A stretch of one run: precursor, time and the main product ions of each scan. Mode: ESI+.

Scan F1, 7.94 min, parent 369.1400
- very strong [> 70 %]: 177.0576
- strong [30–70 %]: 145.0310
- medium [10–30 %]: 117.0365 149.0628 161.0621 178.0608 253.0901 285.1173
- weak [≤ 10 %]: 119.0480 134.0396 136.0539 137.0598 145.0608 146.0357 147.0384 151.0416 151.0763 162.0681 175.0773 213.0589 219.0678 221.0642 225.0939 254.0948 270.0943 286.1210

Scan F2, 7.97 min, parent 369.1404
- very strong [> 70 %]: 177.0579
- strong [30–70 %]: 145.0315
- medium [10–30 %]: 117.0355 136.0551 146.0359 161.0622 225.0943 253.0899 285.1183
- weak [≤ 10 %]: 134.0361 137.0609 149.0630 151.0415 151.0775 152.0818 157.0726 162.0658 165.0688 175.0768 178.0601 193.0697 195.0562 203.0714 212.2398 213.0572 219.0689 221.0635 238.0670 252.2730 254.0945 255.0975 268.2670 286.1235 351.3138

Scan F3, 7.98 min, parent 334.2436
- very strong [> 70 %]: 334.2432
- strong [30–70 %]: 123.0468
- medium [10–30 %]: 93.0747 112.0784 119.0840 133.0997 151.0779 155.0889 171.1209 175.1536 177.1348 224.2023
- weak [≤ 10 %]: 95.0871 103.0596 107.0492 110.0602 117.0697 121.0992 124.0876 131.0695 143.0893 145.1085 149.0631 158.1036 159.1210 175.0825 195.1412 201.1253 212.0834 214.1262 219.1373 232.1279 239.7297 244.1204 249.1463 273.1385

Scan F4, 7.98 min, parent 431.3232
- very strong [> 70 %]: 145.1037 377.2883 395.3051 413.3133
- strong [30–70 %]: 105.0705 107.0908 119.0863 121.1032 123.0771 133.1040 143.0887 149.0995 157.1067 160.1271 161.0985 161.1337 177.0949 197.1371 215.1804 216.1861 225.1684 235.1735 241.2002 251.1846 253.2015 269.1978 279.2194 287.2053 295.2097 297.2175 339.2436 367.3127 373.2354 396.3103 401.2728
- medium [10–30 %]: 171.1175

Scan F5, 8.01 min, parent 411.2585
- very strong [> 70 %]: 411.2594
- medium [10–30 %]: 133.1034 161.1324 171.1137 189.1612 252.1847 395.2966
- weak [≤ 10 %]: 96.0930 105.0705 110.0393 113.9391 116.0708 123.0499 127.0366 135.1158 145.1047 149.1307 155.0817 159.1181 160.0667 161.1045 166.0898 173.1290 176.0861 182.1172 186.1026 198.1500 211.1508 218.1738 241.1809 250.2519 251.2588 251.8519 263.1487 353.2554 392.1962

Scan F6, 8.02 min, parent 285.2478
- very strong [> 70 %]: 95.0872 107.0877 109.1032
- strong [30–70 %]: 91.0564 93.0712 105.0714 121.1025 135.1189 201.0576
- medium [10–30 %]: 96.0912 106.0755 108.0915 110.1074 115.0561 119.0877 123.1179 133.1031 135.0457 147.1181 149.1361 153.1275 159.1245 161.1324 175.1468 269.0434 270.0568
- weak [≤ 10 %]: 92.0603 103.0583 111.0823 131.0907 136.0508 136.1224 143.0505 144.0537 202.0647 272.0681

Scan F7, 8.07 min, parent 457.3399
- very strong [> 70 %]: 165.0943
- medium [10–30 %]: 133.1059 134.1036 137.0991 141.0677 149.0990 149.1358 159.1209 161.1312 166.0965 173.1332 175.0718 180.1015 190.1704 203.1816 206.1594 248.1837 413.2743 414.2642
- weak [≤ 10 %]: 107.0881 109.0995 123.0621 127.1238 146.1111 151.0775 163.1526 172.0341 177.1673 179.0756 201.1653 207.1825 211.1633 215.1470 215.1826 253.1956 263.1586

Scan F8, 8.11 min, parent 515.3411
- very strong [> 70 %]: 515.3428
- medium [10–30 %]: 119.0879 157.1024 165.0927 187.1465 197.1278 261.1349 272.1594 282.1375 329.2066 447.2409 453.3134 486.3482 497.3330 498.3391 499.3264 513.3670
- weak [≤ 10 %]: 107.0905 121.0999 135.0494 146.0308 152.0781 160.1970 177.0930 189.0096 191.1169 216.1927 293.2000 307.2312 339.7185 411.2977 454.3156 481.3340 499.3568 513.2914 513.3048

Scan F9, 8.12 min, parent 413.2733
- very strong [> 70 %]: 119.0879 413.2731
- strong [30–70 %]: 213.1667 411.2557
- medium [10–30 %]: 102.9185 105.0719 107.0864 131.0813 132.0974 145.1040 147.1161 159.1185 161.1337 166.0281 167.1046 173.1385 177.0946 187.1509 201.1855 211.1523 225.1363 245.1994 247.1758 250.2543 261.1080 261.1902 268.0953 271.2097 280.0966 287.2375 313.2992 323.1851 337.2567 357.2794 359.2483 371.2178

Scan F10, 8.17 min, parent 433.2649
- very strong [> 70 %]: 433.2655
- strong [30–70 %]: 137.0621 255.2123 331.2310
- medium [10–30 %]: 95.0891 107.0876 113.0645 119.0901 128.0706 133.1039 135.1205 144.0157 145.1054 147.1198 149.0965 149.1377 151.0791 154.0657 155.0882 159.1185 165.0934 171.1213 177.0945 191.1092 191.1945 199.1515 227.1805 243.1864 249.1619 259.2044 265.1505 373.2397 374.2477 375.2539 396.2913 399.0637

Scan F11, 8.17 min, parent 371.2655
- very strong [> 70 %]: 177.0575 268.2701
- strong [30–70 %]: 117.0357 145.0315 149.0605 161.0635 199.1551 253.0913 283.1613 286.1237
- medium [10–30 %]: 118.0407 131.0883 133.1041 136.0553 137.0613 146.0347 147.1198 160.0616 171.1233 173.1365 175.0798 175.1552 178.0604 191.0626 201.1619 227.1813 229.1619 239.1971 247.1787 254.1008 261.1876 265.1503 285.1147 337.2675 355.2721 369.3155

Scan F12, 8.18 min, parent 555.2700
- very strong [> 70 %]: 555.2700
- medium [10–30 %]: 180.1043
- weak [≤ 10 %]: 109.0676 112.0795 117.0707 150.0896 163.0517 181.1100 201.1368 203.1050 229.1030 253.1170 255.1589 261.1933 267.1968 282.1435 303.1720 309.1686 313.2196 326.2124 337.2653 341.1991 345.1447 353.1931 364.9224 435.3684 439.2292 452.2411 457.2418 467.2116 482.2495 496.2668 511.2425 512.2435 537.2620 539.2531

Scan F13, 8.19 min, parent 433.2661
- very strong [> 70 %]: 433.2605
- medium [10–30 %]: 107.0855 117.0753 119.0896 123.1184 135.1193 137.0613 145.1020 149.0991 149.1356 151.0783 157.1047 159.1210 161.0616 161.1329 169.1052 177.1715 191.1117 192.1134 195.1191 215.1861 225.1737 226.1998 231.1323 253.2053 255.2180 265.1573 269.1942 271.0675 273.2271 303.1309 331.2341 337.1903 373.2909 400.3444 414.3247

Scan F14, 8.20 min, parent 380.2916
- very strong [> 70 %]: 380.2916
- strong [30–70 %]: 111.0444 155.0730 169.1015 171.1203 206.0333 251.1830
- medium [10–30 %]: 91.0574 95.0648 105.0738 112.0500 119.0838 120.0830 121.1069 123.0427 146.0623 153.0783 161.1421 175.1522 178.1691 185.1547 195.1197 199.1471 202.1317 205.1299 206.1189 208.1387 283.1461 297.1218 317.1960 318.2235 323.1023 328.2368 361.2834 363.3104 377.1438

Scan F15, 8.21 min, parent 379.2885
- very strong [> 70 %]: 379.2898
- medium [10–30 %]: 82.0994 95.0880 99.0833 105.0723 119.0840 123.0434 126.0636 139.0452 143.0908 145.1054 149.1289 155.0698 161.0689 163.0807 166.9465 169.1083 174.1051 185.1423 189.2012 193.0125 210.1220 210.1479 217.1625 248.1272 259.1688 263.1004 302.2661 323.2641 338.1564
- weak [≤ 10 %]: 135.1190 145.0605 155.0217 176.1174 252.1354 377.2732

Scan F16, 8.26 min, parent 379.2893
- very strong [> 70 %]: 379.2909
- medium [10–30 %]: 123.0544 155.0725 276.2787 377.2774
- weak [≤ 10 %]: 76.9473 105.0734 105.8717 107.0888 109.0698 109.1030 121.1047 140.0181 145.0313 146.0692 148.1289 149.8147 150.1409 159.0834 159.1049 174.0896 174.1361 175.1535 181.1012 185.1024 187.1526 197.1327 213.1035 215.1570 244.1344 263.2298 299.2133 315.2274 318.2769 341.2416 377.3228

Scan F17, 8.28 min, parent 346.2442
- very strong [> 70 %]: 123.0453
- strong [30–70 %]: 346.2467
- medium [10–30 %]: 63.9481 95.0904 107.0469 121.1042 131.0523 145.0684 145.1103 148.1261 150.8993 151.1167 154.1241 159.1152 161.1309 163.0770 163.1151 164.0826 171.1200 175.0351 175.0535 175.0789 182.1164 189.0948 191.1092 199.1136 203.0802 207.0562 210.1424 214.1029 224.1478 224.2049 254.0743 295.1141 303.2466 311.0031

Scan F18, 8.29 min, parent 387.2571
- very strong [> 70 %]: 387.2576
- strong [30–70 %]: 147.1171
- medium [10–30 %]: 105.0732 107.0887 115.0533 117.0717 119.0910 121.1058 125.0456 133.0715 137.1341 145.1053 147.0851 157.1044 163.1430 167.2059 180.9964 183.1234 199.1513 201.1644 202.0918 209.0570 209.1499 213.1638 227.1792 235.0955 255.2176 260.8930 307.2423 309.2628 324.1544 325.2585 337.2556 353.2580 355.2742 370.2777

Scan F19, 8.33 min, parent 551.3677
- very strong [> 70 %]: 180.1049
- strong [30–70 %]: 136.1142 259.1832
- medium [10–30 %]: 181.1071 260.1892 426.2852
- weak [≤ 10 %]: 107.0882 124.0769 126.0933 134.0982 137.1166 149.0613 156.0798 159.0841 171.0975 182.1166 185.1311 200.1292 229.1593 257.1670 259.2238 263.1728 300.1872 301.1926 305.1913 307.2323 310.2589 315.1810 345.1546 358.2927 384.1853 427.2827 449.2621 449.3474 498.2967 549.3823

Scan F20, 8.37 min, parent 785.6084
- very strong [> 70 %]: 357.2882
- strong [30–70 %]: 358.2889
- medium [10–30 %]: 339.2737
- weak [≤ 10 %]: 135.1185 175.1507 189.1669 195.1406 215.1827 221.1563 229.1985 243.2148 247.1730 275.2046 321.2628 340.2773 359.2914 375.2961

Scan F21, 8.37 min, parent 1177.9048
- very strong [> 70 %]: 357.2880
- strong [30–70 %]: 358.2890
- medium [10–30 %]: 375.2964 785.6078
- weak [≤ 10 %]: 339.2740 340.2765 359.2912 376.2994 393.3066 767.5952 786.6109

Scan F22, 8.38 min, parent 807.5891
- very strong [> 70 %]: 415.2894
- medium [10–30 %]: 416.2926 433.3000
- weak [≤ 10 %]: 357.2837 358.2880 413.2726 417.2957 434.3026

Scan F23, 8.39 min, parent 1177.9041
- very strong [> 70 %]: 357.2876
- strong [30–70 %]: 358.2891
- medium [10–30 %]: 375.2962 785.6074
- weak [≤ 10 %]: 339.2744 340.2768 359.2907 376.2990 393.3066 767.5958 786.6083

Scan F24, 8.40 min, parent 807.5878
- very strong [> 70 %]: 415.2893
- medium [10–30 %]: 416.2924 433.2997
- weak [≤ 10 %]: 357.2840 358.2864 413.2723 414.2767 417.2943 434.3015

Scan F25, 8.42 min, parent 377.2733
- very strong [> 70 %]: 357.2853 377.2734
- strong [30–70 %]: 107.0872 121.1037 133.1035 135.1187 147.1185 149.1341 161.1350 175.1506 215.1837
- medium [10–30 %]: 95.0872 105.0719 109.1039 119.0875 131.0881 145.1029 159.1196 163.1136 163.1512 173.1343 177.1293 181.1245 187.1510 189.1662 195.1398 201.1674 229.1980 243.2138 247.1724 249.1897 261.1882 275.2053 321.2628 339.2751 358.2866

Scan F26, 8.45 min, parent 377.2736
- very strong [> 70 %]: 377.2719
- strong [30–70 %]: 357.2838
- medium [10–30 %]: 95.0879 105.0731 107.0867 119.0888 121.1035 133.1034 135.1201 145.1028 147.1191 149.1342 159.1185 161.1354 173.1337 175.1500 177.1303 187.1493 195.1386 201.1656 215.1821 229.1985 261.1880 275.2055 358.2901
- weak [≤ 10 %]: 109.1025 163.1528 167.1104 189.1655 199.1489 203.1819 213.1688 243.2156 249.1852 263.2016 339.2699

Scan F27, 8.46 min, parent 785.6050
- very strong [> 70 %]: 357.2854
- medium [10–30 %]: 355.2685 358.2883
- weak [≤ 10 %]: 135.1177 175.1504 189.1656 195.1412 215.1814 221.1588 229.1959 243.2144 247.1719 261.1887 275.2054 321.2631 337.2588 339.2742 340.2769 356.2734 359.2906 373.2810 374.2823 375.2932

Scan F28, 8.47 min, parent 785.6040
- very strong [> 70 %]: 357.2850
- strong [30–70 %]: 358.2881
- medium [10–30 %]: 339.2730 355.2679
- weak [≤ 10 %]: 149.1334 161.1353 167.1102 175.1496 195.1402 203.1829 215.1822 229.1976 243.2129 247.1728 261.1902 275.2029 321.2622 337.2614 340.2771 356.2719 359.2884 373.2791 375.2959

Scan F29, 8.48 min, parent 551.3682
- very strong [> 70 %]: 180.1045
- medium [10–30 %]: 136.1147 181.1080 259.1840
- weak [≤ 10 %]: 121.0886 126.0913 137.1165 260.1859 300.1953 301.1972 305.1915 426.2824

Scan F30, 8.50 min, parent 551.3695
- very strong [> 70 %]: 180.1048
- medium [10–30 %]: 136.1138 181.1087 259.1850
- weak [≤ 10 %]: 121.0929 124.0755 126.0944 137.1180 260.1875 305.1911 426.2821

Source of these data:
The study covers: Homo sapiens, Rattus norvegicus
Acquired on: maXis
Preparation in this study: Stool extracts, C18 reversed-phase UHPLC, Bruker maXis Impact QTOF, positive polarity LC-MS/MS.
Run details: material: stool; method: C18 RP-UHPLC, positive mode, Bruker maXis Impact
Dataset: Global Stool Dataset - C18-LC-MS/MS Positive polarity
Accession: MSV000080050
